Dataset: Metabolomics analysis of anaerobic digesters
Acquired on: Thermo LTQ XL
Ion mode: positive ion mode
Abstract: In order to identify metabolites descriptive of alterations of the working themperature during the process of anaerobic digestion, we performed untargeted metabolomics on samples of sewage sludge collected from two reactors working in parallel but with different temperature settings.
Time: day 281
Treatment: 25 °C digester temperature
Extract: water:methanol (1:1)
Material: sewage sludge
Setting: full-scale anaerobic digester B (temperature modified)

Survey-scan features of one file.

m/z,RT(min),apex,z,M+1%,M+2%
69.044,6.64,4.1e4,-,-,-
212.118,6.64,1.1e4,-,-,-
81.044,6.65,1.5e4,-,-,-
195.122,6.65,1.1e4,-,-,-
513.229,6.65,8.2e3,-,-,-
274.406,6.67,1.5e4,-,-,-
330.311,6.68,2.4e5,1,13,-
123.091,6.68,1.3e5,-,-,-
274.279,6.68,7.0e4,-,-,-
368.425,6.68,5.9e4,-,-,-
274.298,6.68,1.3e4,-,-,-
300.274,6.70,8.0e3,-,-,-
318.279,6.71,1.8e4,-,-,-
545.524,6.71,1.1e4,-,-,-
298.185,6.71,1.0e4,-,-,-
81.988,6.71,1.0e4,-,-,-
286.105,6.71,9.6e3,-,-,-
274.292,6.73,1.6e4,-,-,-
369.428,6.73,1.4e4,-,-,-
274.246,6.73,8.8e3,-,-,-
60.044,6.74,3.7e5,-,-,-
130.158,6.74,8.9e4,-,-,-
258.242,6.74,6.3e4,1,21,-
541.261,6.74,2.8e4,1,23,-
83.060,6.74,1.5e4,-,-,-
342.372,6.74,1.1e4,-,-,-
284.098,6.76,3.0e5,1,8,-
520.331,6.76,7.1e4,1,26,-
275.272,6.76,1.8e4,-,-,-
104.992,6.76,1.6e4,-,-,-
306.081,6.76,1.3e4,-,-,-
124.086,6.76,1.3e4,-,-,-
316.295,6.76,1.2e4,-,-,-
394.352,6.76,8.9e3,-,-,-
178.125,6.76,8.7e3,-,-,-
274.339,6.76,8.1e3,-,-,-
322.054,6.77,5.4e4,-,-,-
165.109,6.77,4.6e4,-,-,-
164.107,6.77,2.1e4,-,-,-
111.066,6.77,1.4e4,-,-,-
518.315,6.77,1.1e4,-,-,-
392.254,6.77,1.1e4,-,-,-
399.358,6.77,7.9e3,-,-,-
260.222,6.79,1.3e4,-,-,-
270.315,6.79,1.2e4,-,-,-
331.339,6.79,1.1e4,-,-,-
358.367,6.80,2.6e4,-,-,-
316.321,6.80,1.3e4,-,-,-
79.989,6.82,2.5e5,-,-,-
246.242,6.83,6.6e4,-,-,-
284.331,6.83,2.8e4,-,-,-
164.113,6.83,2.3e4,-,-,-
112.895,6.85,1.8e4,-,-,-
242.284,6.86,2.1e5,1,14,-
313.154,6.86,2.5e4,-,-,-
113.071,6.86,9.9e3,-,-,-
330.336,6.88,3.9e4,-,-,-
314.269,6.88,1.3e4,-,-,-
455.189,6.88,1.2e4,-,-,-
344.166,6.88,1.1e4,-,-,-
124.095,6.88,9.2e3,-,-,-
302.305,6.89,6.1e4,1,19,-
362.326,6.89,1.5e4,-,-,-
256.300,6.89,1.5e4,-,-,-
164.103,6.89,1.2e4,-,-,-
176.139,6.91,2.4e4,-,-,-
262.201,6.91,1.9e4,-,-,-
373.350,6.91,1.6e4,-,-,-
536.326,6.91,1.6e4,-,-,-
207.159,6.91,1.0e4,-,-,-
286.107,6.91,9.1e3,-,-,-
165.109,6.92,6.2e4,-,-,-
370.331,6.92,3.2e4,1,30,-
393.247,6.92,3.2e4,-,-,-
356.352,6.92,2.3e4,-,-,-
325.227,6.92,1.8e4,-,-,-
453.344,6.92,1.3e4,-,-,-
264.195,6.94,1.0e4,-,-,-
214.252,6.96,1.3e5,1,9,-
228.268,6.96,8.9e4,1,15,-
429.318,6.96,4.9e4,-,-,-
372.347,6.96,4.7e4,-,-,-
409.220,6.96,1.7e4,-,-,-
325.072,6.96,8.8e3,-,-,-
287.116,6.97,6.2e4,-,-,-
118.086,6.97,5.6e4,-,-,-
225.134,6.97,9.0e3,-,-,-
411.321,6.97,9.0e3,-,-,-
60.044,6.99,3.7e5,-,-,-
564.357,6.99,5.6e4,-,-,-
371.265,6.99,3.5e4,-,-,-
81.987,6.99,1.8e4,-,-,-
114.893,6.99,8.1e3,-,-,-
288.289,6.99,7.9e3,-,-,-
585.286,7.00,1.9e4,-,-,-
430.321,7.00,1.3e4,-,-,-
278.211,7.02,1.0e4,-,-,-
325.072,7.02,1.0e4,-,-,-
218.211,7.03,4.0e4,-,-,-
268.096,7.03,1.4e4,-,-,-
246.206,7.05,1.8e5,1,12,-
565.361,7.05,1.5e4,-,-,-
111.066,7.05,1.3e4,-,-,-
364.091,7.05,9.9e3,-,-,-
153.090,7.05,8.6e3,-,-,-
244.227,7.06,2.2e4,-,-,-
176.139,7.06,2.1e4,-,-,-
260.258,7.06,1.9e4,-,-,-
117.113,7.06,8.4e3,-,-,-
186.221,7.09,4.1e4,-,-,-
258.278,7.09,3.0e4,-,-,-
102.074,7.09,2.2e4,-,-,-
112.896,7.09,1.5e4,-,-,-
207.159,7.09,8.3e3,-,-,-
230.242,7.14,2.3e4,-,-,-
476.305,7.14,8.9e3,-,-,-
334.295,7.15,2.4e4,-,-,-
719.473,7.15,1.8e4,-,-,-
286.119,7.15,1.7e4,-,-,-
523.301,7.15,9.6e3,-,-,-
288.253,7.17,1.0e5,-,-,-
601.282,7.17,9.5e3,-,-,-
316.196,7.18,1.7e4,-,-,-
81.987,7.18,1.5e4,-,-,-
247.210,7.18,1.0e4,-,-,-
256.263,7.18,8.5e3,-,-,-
391.284,7.18,8.1e3,-,-,-
337.125,7.20,1.5e4,-,-,-
114.091,7.20,1.3e4,-,-,-
415.324,7.20,1.2e4,-,-,-
608.383,7.21,5.5e4,1,35,-
340.258,7.21,2.3e4,-,-,-
202.216,7.21,2.2e4,-,-,-
629.313,7.21,2.0e4,-,-,-
435.250,7.23,1.4e4,-,-,-
83.060,7.23,1.3e4,-,-,-
704.503,7.24,1.1e4,-,-,-
66.149,7.24,9.8e3,-,-,-
344.167,7.24,9.7e3,-,-,-
334.274,7.25,8.6e3,-,-,-
376.226,7.27,1.6e4,-,-,-
580.352,7.27,1.6e4,-,-,-
178.125,7.27,7.9e3,-,-,-
130.158,7.28,2.6e5,1,6,-
274.237,7.30,2.0e4,-,-,-
346.330,7.30,1.6e4,-,-,-
124.086,7.30,1.3e4,-,-,-
232.190,7.30,1.1e4,-,-,-
419.276,7.31,1.6e4,-,-,-
297.126,7.31,1.5e4,-,-,-
319.115,7.33,7.2e4,-,-,-
228.232,7.33,2.2e4,-,-,-
83.060,7.33,1.1e4,-,-,-
624.379,7.33,1.0e4,-,-,-
279.170,7.34,1.7e5,1,12,-
298.185,7.34,6.1e4,1,14,-
321.151,7.34,1.5e4,-,-,-
288.117,7.34,1.5e4,-,-,-
329.149,7.34,1.4e4,-,-,-
378.321,7.34,1.1e4,-,-,-
74.096,7.36,6.2e4,-,-,-
390.357,7.36,8.2e3,-,-,-
268.097,7.37,1.7e4,-,-,-
124.094,7.37,1.2e4,-,-,-
398.001,7.37,8.1e3,-,-,-
364.091,7.37,7.9e3,-,-,-
399.357,7.39,2.1e4,-,-,-
164.115,7.39,1.4e4,-,-,-
174.184,7.39,1.2e4,-,-,-
287.116,7.40,9.7e4,-,-,-
303.141,7.40,1.3e4,-,-,-
457.338,7.40,9.6e3,-,-,-
567.326,7.40,8.1e3,-,-,-
717.467,7.42,3.5e5,1,39,6
737.564,7.42,1.6e5,1,36,13
340.259,7.42,9.3e4,2,33,-
286.118,7.42,2.8e4,-,-,-
673.340,7.42,2.1e4,-,-,-
114.091,7.42,1.8e4,-,-,-
652.411,7.43,4.6e4,1,31,-
753.435,7.43,4.2e4,1,51,37
361.229,7.43,3.8e4,2,41,-
546.399,7.43,1.7e4,-,-,-
482.403,7.43,1.1e4,-,-,-
194.593,7.43,1.0e4,-,-,-
459.317,7.43,8.4e3,-,-,-
265.154,7.45,4.1e4,-,-,-
378.238,7.45,2.5e4,-,-,-
698.484,7.45,1.9e4,2,111,-
350.207,7.45,1.3e4,-,-,-
326.067,7.45,1.2e4,-,-,-
320.118,7.45,8.8e3,-,-,-
266.157,7.46,1.5e4,-,-,-
146.093,7.46,1.4e4,-,-,-
197.164,7.48,1.1e4,-,-,-
380.217,7.49,9.3e3,-,-,-
164.106,7.51,3.5e4,-,-,-
164.114,7.51,3.3e4,-,-,-
244.227,7.51,1.7e4,-,-,-
478.410,7.51,1.4e4,-,-,-
242.211,7.51,1.1e4,-,-,-
289.113,7.51,9.4e3,-,-,-
328.321,7.51,9.0e3,-,-,-
64.015,7.52,1.5e5,-,-,-
81.987,7.52,1.7e4,-,-,-
262.201,7.52,1.7e4,-,-,-
358.270,7.54,4.0e4,-,-,-
123.091,7.57,3.2e5,-,-,-
165.109,7.57,9.2e4,-,-,-
178.125,7.57,1.4e4,-,-,-
114.893,7.57,8.2e3,-,-,-
56.049,7.58,9.8e3,-,-,-
79.989,7.60,3.7e5,-,-,-
155.154,7.60,3.0e4,-,-,-
318.181,7.60,2.0e4,-,-,-
343.295,7.60,1.0e4,-,-,-
411.321,7.60,8.4e3,-,-,-
380.254,7.61,1.5e4,-,-,-
398.002,7.61,1.1e4,-,-,-
522.434,7.61,1.0e4,-,-,-
289.096,7.63,2.9e4,-,-,-
362.210,7.63,1.5e4,-,-,-
717.366,7.63,1.4e4,-,-,-
164.118,7.63,1.4e4,-,-,-
164.102,7.63,1.4e4,-,-,-
668.405,7.63,8.6e3,-,-,-
696.437,7.64,2.3e4,-,-,-
378.321,7.64,1.2e4,-,-,-
124.086,7.64,1.1e4,-,-,-
438.378,7.64,8.3e3,-,-,-
361.230,7.66,1.3e4,-,-,-
64.015,7.67,1.8e5,-,-,-
122.096,7.67,6.1e4,-,-,-
164.106,7.67,5.5e4,-,-,-
161.107,7.67,4.6e4,-,-,-
286.108,7.67,1.7e4,-,-,-
286.105,7.67,1.4e4,-,-,-
367.230,7.67,1.4e4,-,-,-
325.072,7.67,1.3e4,-,-,-
337.212,7.67,7.9e3,-,-,-
144.080,7.69,3.1e4,-,-,-
59.059,7.69,2.6e4,-,-,-
105.069,7.69,1.2e4,-,-,-
178.133,7.69,1.2e4,-,-,-
326.066,7.70,1.0e4,-,-,-
246.206,7.72,1.9e5,1,13,-
459.350,7.72,9.9e3,-,-,-
443.322,7.72,9.9e3,-,-,-
479.281,7.72,8.7e3,-,-,-
384.358,7.73,1.5e4,-,-,-
166.106,7.76,9.8e4,-,-,-
344.254,7.76,6.5e4,1,15,-
118.086,7.76,5.9e4,-,-,-
164.105,7.76,3.4e4,-,-,-
370.179,7.76,1.5e4,-,-,-
114.091,7.76,1.4e4,-,-,-
325.072,7.76,1.4e4,-,-,-
146.094,7.76,1.2e4,-,-,-
370.735,7.76,1.2e4,-,-,-
286.118,7.78,2.9e4,-,-,-
389.713,7.78,1.8e4,-,-,-
111.091,7.78,1.4e4,-,-,-
164.079,7.78,1.2e4,-,-,-
225.134,7.78,9.5e3,-,-,-
761.394,7.78,8.3e3,-,-,-
281.116,7.78,8.2e3,-,-,-
379.248,7.79,2.9e4,2,37,-
178.125,7.79,1.6e4,-,-,-
81.987,7.79,1.5e4,-,-,-
207.159,7.79,1.2e4,-,-,-
164.120,7.79,9.5e3,-,-,-
370.331,7.79,8.7e3,-,-,-
111.066,7.79,8.2e3,-,-,-
60.044,7.81,3.1e5,-,-,-
140.001,7.81,6.1e4,-,-,-
740.464,7.81,1.9e4,-,-,-
336.191,7.81,1.4e4,-,-,-
356.352,7.81,1.1e4,-,-,-
165.109,7.82,1.5e5,1,9,-
346.739,7.82,1.1e4,-,-,-
180.978,7.82,8.2e3,-,-,-
373.280,7.84,1.0e4,-,-,-
411.321,7.84,9.3e3,-,-,-
378.321,7.84,8.0e3,-,-,-
160.107,7.85,1.5e4,-,-,-
164.103,7.87,1.8e4,-,-,-
112.896,7.87,1.5e4,-,-,-
164.118,7.87,1.1e4,-,-,-
88.112,7.87,1.0e4,-,-,-
171.068,7.87,8.7e3,-,-,-
503.375,7.87,8.1e3,-,-,-
196.952,7.88,1.3e4,-,-,-
164.100,7.88,1.2e4,-,-,-
412.228,7.88,8.8e3,-,-,-
104.992,7.88,8.7e3,-,-,-
265.154,7.90,3.2e4,-,-,-
368.752,7.90,2.8e4,2,31,-
81.987,7.90,1.8e4,-,-,-
358.287,7.90,1.6e4,-,-,-
165.109,7.91,1.7e5,-,-,-
192.141,7.91,3.8e4,-,-,-
366.202,7.91,1.8e4,-,-,-
232.190,7.91,1.6e4,-,-,-
164.140,7.91,9.8e3,-,-,-
392.748,7.91,8.1e3,-,-,-
120.966,7.93,1.7e4,-,-,-
95.060,7.93,1.1e4,-,-,-
60.044,7.94,3.7e5,-,-,-
164.106,7.94,5.3e4,-,-,-
401.763,7.94,2.7e4,-,-,-
286.106,7.94,2.0e4,-,-,-
411.726,7.94,1.7e4,-,-,-
655.484,7.94,7.9e3,-,-,-
178.122,7.96,2.2e4,-,-,-
300.289,7.96,1.6e4,-,-,-
112.895,7.96,1.4e4,-,-,-
429.307,7.96,1.2e4,-,-,-
79.989,7.97,3.8e5,-,-,-
180.138,7.97,3.9e4,-,-,-
166.113,7.97,1.4e4,-,-,-
124.086,7.97,1.0e4,-,-,-
267.171,7.97,1.0e4,-,-,-
358.367,7.97,8.5e3,-,-,-
459.349,7.97,8.4e3,-,-,-
401.261,7.99,4.4e4,-,-,-
380.300,7.99,2.2e4,2,52,-
390.764,7.99,1.8e4,2,58,-
325.072,7.99,1.0e4,-,-,-
101.072,8.00,2.3e4,-,-,-
268.098,8.00,1.5e4,-,-,-
286.121,8.00,1.5e4,-,-,-
287.116,8.02,1.0e5,-,-,-
267.133,8.02,2.2e4,-,-,-
442.327,8.02,1.3e4,-,-,-
111.091,8.02,7.9e3,-,-,-
263.142,8.03,6.8e4,1,11,-
453.343,8.03,6.4e4,2,39,-
500.379,8.03,2.5e4,-,-,-
334.274,8.03,1.9e4,-,-,-
387.246,8.03,8.8e3,-,-,-
419.723,8.03,8.1e3,-,-,-
472.315,8.05,8.1e4,2,52,-
423.274,8.05,4.4e4,2,42,-
138.091,8.05,2.9e4,-,-,-
102.074,8.05,2.7e4,-,-,-
402.313,8.05,2.2e4,2,47,-
304.248,8.05,1.9e4,-,-,-
109.076,8.06,2.4e4,-,-,-
412.778,8.06,2.2e4,2,32,-
433.739,8.06,1.9e4,-,-,-
295.165,8.08,3.6e4,-,-,-
380.218,8.08,1.0e4,-,-,-
114.091,8.09,1.4e4,-,-,-
146.980,8.09,1.2e4,-,-,-
105.042,8.09,8.1e3,-,-,-
124.094,8.11,8.1e4,-,-,-
434.790,8.11,2.6e4,-,-,-
415.291,8.11,1.6e4,-,-,-
326.066,8.11,1.4e4,-,-,-
409.258,8.11,1.3e4,-,-,-
309.181,8.11,1.1e4,-,-,-
142.086,8.11,1.1e4,-,-,-
164.096,8.11,8.4e3,-,-,-
400.254,8.11,8.0e3,-,-,-
81.987,8.12,2.6e4,-,-,-
325.072,8.12,1.6e4,-,-,-
199.180,8.12,1.1e4,-,-,-
424.326,8.14,2.9e4,2,57,-
281.149,8.14,1.6e4,-,-,-
467.300,8.14,1.3e4,-,-,-
107.055,8.14,8.6e3,-,-,-
165.113,8.15,2.4e5,1,4,-
140.001,8.15,8.3e4,-,-,-
445.301,8.15,1.5e4,-,-,-
150.094,8.15,1.0e4,-,-,-
287.116,8.17,1.0e5,1,14,8
316.223,8.17,5.5e4,1,17,-
202.180,8.17,4.5e4,-,-,-
178.125,8.17,2.2e4,-,-,-
200.139,8.17,2.1e4,-,-,-
409.259,8.17,1.9e4,-,-,-
435.292,8.17,9.1e3,-,-,-
441.306,8.18,2.1e4,-,-,-
109.076,8.18,1.6e4,-,-,-
164.119,8.18,1.5e4,-,-,-
100.112,8.18,1.1e4,-,-,-
96.921,8.18,9.8e3,-,-,-
393.213,8.18,9.0e3,-,-,-
98.975,8.18,8.5e3,-,-,-
101.074,8.18,8.0e3,-,-,-
445.288,8.20,4.2e4,2,45,-
456.803,8.20,1.9e4,-,-,-
249.126,8.20,1.8e4,-,-,-
446.339,8.20,1.8e4,2,71,-
455.752,8.20,1.7e4,2,48,-
260.222,8.20,1.4e4,-,-,-
237.123,8.21,6.6e4,-,-,-
350.207,8.21,1.8e4,-,-,-
253.085,8.21,1.7e4,-,-,-
297.990,8.21,8.4e3,-,-,-
